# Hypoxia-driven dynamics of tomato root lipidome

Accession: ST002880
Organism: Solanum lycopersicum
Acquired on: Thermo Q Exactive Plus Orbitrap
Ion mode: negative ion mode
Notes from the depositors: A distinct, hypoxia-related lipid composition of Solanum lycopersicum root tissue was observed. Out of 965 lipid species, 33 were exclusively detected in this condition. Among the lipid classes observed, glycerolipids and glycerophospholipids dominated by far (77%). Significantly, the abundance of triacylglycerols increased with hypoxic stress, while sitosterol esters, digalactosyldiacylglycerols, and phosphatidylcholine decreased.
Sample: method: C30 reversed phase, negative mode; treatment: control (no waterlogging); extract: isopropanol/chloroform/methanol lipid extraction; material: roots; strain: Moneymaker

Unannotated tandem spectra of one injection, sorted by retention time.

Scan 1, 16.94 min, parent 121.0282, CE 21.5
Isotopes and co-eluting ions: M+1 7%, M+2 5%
strong (>30%): 121.0281
medium (5-30%): 70.9085 70.9127
weak (<5%): 94.0284

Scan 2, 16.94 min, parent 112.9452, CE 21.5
strong (>30%): 68.9942

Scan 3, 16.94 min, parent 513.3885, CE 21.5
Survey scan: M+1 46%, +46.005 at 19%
strong (>30%): 513.3880
medium (5-30%): 57.0444 163.0325 485.3928
weak (<5%): 102.9653 147.0554 162.0253 163.0987

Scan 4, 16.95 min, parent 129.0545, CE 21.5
strong (>30%): 69.0799
medium (5-30%): 85.0279 99.9243 129.0543
weak (<5%): 72.9072 84.9838 101.0226

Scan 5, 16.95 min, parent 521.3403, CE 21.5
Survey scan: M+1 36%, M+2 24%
strong (>30%): 521.3406
medium (5-30%): 57.9281
weak (<5%): 57.9254 57.9385 73.0912

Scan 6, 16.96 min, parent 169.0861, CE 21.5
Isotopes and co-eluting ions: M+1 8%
strong (>30%): 125.0960 169.0861
medium (5-30%): 71.0488 97.0646 125.0597
weak (<5%): 83.0489

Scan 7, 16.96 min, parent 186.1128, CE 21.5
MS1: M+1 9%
strong (>30%): 125.0958 186.1127
medium (5-30%): 142.8970 158.8921
weak (<5%): 99.9245 169.0853

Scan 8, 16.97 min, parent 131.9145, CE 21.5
strong (>30%): 115.9193
medium (5-30%): 99.9244 100.9323

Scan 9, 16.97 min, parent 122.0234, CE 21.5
strong (>30%): 94.0284 122.0235
weak (<5%): 70.0904 97.0097

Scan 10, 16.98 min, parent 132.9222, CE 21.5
strong (>30%): 115.9193
medium (5-30%): 100.9321 132.9222
weak (<5%): 116.9197

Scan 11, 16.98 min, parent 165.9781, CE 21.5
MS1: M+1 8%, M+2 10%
strong (>30%): 165.9780
weak (<5%): 57.9743 69.9865 69.9906 134.0058

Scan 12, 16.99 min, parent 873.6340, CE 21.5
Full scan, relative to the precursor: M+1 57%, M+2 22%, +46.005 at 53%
strong (>30%): 163.0325

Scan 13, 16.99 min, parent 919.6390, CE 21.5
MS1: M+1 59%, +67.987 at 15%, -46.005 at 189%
strong (>30%): 68.9781 163.0325
medium (5-30%): 873.6312

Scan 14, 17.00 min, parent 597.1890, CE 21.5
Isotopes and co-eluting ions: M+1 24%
strong (>30%): 115.9194 158.9745
medium (5-30%): 71.0307 100.9320 112.9842
weak (<5%): 71.0339 153.8432 171.8942 422.7203 455.4855

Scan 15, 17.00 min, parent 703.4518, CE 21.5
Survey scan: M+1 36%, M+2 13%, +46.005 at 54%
strong (>30%): 163.0325
medium (5-30%): 703.4510
weak (<5%): 409.1605

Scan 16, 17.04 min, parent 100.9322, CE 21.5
strong (>30%): 100.9322
weak (<5%): 83.9292

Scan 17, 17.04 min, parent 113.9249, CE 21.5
strong (>30%): 68.9942 69.9976 113.9249
medium (5-30%): 70.8895 97.9298
weak (<5%): 59.0487

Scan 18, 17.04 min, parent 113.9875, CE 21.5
strong (>30%): 68.9942 69.9976
medium (5-30%): 97.9299 113.9876

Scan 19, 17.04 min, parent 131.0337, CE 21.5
strong (>30%): 87.0437 99.9242 113.9249
medium (5-30%): 59.0123 85.0645 98.9381 131.0339
weak (<5%): 121.0069

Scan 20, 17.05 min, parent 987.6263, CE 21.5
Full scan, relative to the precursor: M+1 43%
strong (>30%): 112.9842
medium (5-30%): 68.9942

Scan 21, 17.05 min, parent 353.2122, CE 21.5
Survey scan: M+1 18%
strong (>30%): 353.2119
medium (5-30%): 70.8337
weak (<5%): 75.7754 90.5298 93.4906 103.2918 135.2928 148.3732 200.4629 261.5885

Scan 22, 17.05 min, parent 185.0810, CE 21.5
strong (>30%): 140.8987 141.0909 156.8938 185.0812
medium (5-30%): 123.0800 125.0959 167.0702
weak (<5%): 65.0727 134.9812 141.0551

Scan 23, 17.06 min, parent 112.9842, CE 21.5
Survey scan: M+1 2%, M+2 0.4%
strong (>30%): 68.9942
medium (5-30%): 112.9842

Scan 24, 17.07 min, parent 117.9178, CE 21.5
strong (>30%): 99.9244 117.9178
medium (5-30%): 100.9244
weak (<5%): 101.9228

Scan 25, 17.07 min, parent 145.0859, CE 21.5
strong (>30%): 100.9322 115.9194
medium (5-30%): 99.9245 101.0593 101.9324 116.9194
weak (<5%): 83.0486 116.9273 145.0862

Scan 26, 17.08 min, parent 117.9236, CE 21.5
strong (>30%): 99.9243 117.9273
medium (5-30%): 100.9244
weak (<5%): 101.9229

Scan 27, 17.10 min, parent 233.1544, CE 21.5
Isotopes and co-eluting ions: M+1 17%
strong (>30%): 233.1541
weak (<5%): 83.0485 97.0641 108.9604 127.9134 159.0650 170.8746 188.9417 200.9404 201.9397

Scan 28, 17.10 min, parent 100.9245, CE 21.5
strong (>30%): 99.9243 100.9246 100.9321
weak (<5%): 100.8979 100.9636

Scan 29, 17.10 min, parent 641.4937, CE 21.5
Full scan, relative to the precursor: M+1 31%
strong (>30%): 641.4937
weak (<5%): 52.9084 113.9247 156.9795 158.9742 209.1206 377.4470 424.2321 593.1403

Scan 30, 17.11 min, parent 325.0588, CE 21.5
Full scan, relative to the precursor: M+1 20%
strong (>30%): 68.9369 325.0586
medium (5-30%): 68.9412 162.0248 163.0322
weak (<5%): 100.9518 175.8652 182.8153 219.0417 307.1896
